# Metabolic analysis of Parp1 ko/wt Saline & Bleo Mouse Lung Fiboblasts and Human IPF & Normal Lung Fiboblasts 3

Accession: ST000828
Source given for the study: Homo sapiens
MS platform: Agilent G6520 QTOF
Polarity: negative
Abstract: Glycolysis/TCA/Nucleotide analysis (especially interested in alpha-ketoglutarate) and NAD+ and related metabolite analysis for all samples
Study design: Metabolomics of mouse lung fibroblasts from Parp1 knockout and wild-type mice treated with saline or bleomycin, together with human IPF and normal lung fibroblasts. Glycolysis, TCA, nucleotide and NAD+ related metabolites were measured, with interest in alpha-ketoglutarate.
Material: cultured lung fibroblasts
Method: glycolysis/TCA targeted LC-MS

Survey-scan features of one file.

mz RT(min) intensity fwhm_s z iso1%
723.488 34.59 5.6e2 46 - -
225.081 34.59 5.1e2 12 - -
113.020 34.64 6.6e2 20 - -
417.074 34.65 8.6e2 19 - -
271.083 34.65 7.7e2 21 - -
725.514 34.65 7.3e2 27 - -
449.097 34.65 6.7e2 25 - -
330.915 34.67 1.1e3 24 - -
195.811 34.67 5.3e2 8 - -
209.935 34.70 6.3e2 13 - -
286.913 34.72 6.8e2 16 - -
250.975 34.72 5.5e2 8 - -
223.021 34.74 6.4e2 10 - -
357.927 34.74 6.4e2 5 - -
387.020 34.74 5.0e2 6 - -
276.049 34.74 5.0e2 11 - -
250.037 34.75 5.8e2 11 - -
365.029 34.77 5.4e2 11 - -
332.915 34.77 5.2e2 19 - -
882.020 34.79 5.2e2 70 - -
151.053 34.82 1.0e3 28 - -
242.177 34.82 9.7e2 11 - -
952.021 34.82 7.2e2 4 - -
1010.019 34.82 6.4e2 76 - -
209.070 34.82 6.2e2 11 - -
883.002 34.82 5.2e2 12 - -
503.962 34.82 4.9e2 7 - -
192.957 34.84 5.0e2 21 - -
211.061 34.87 5.0e2 7 - -
146.025 34.90 5.1e2 4 - -
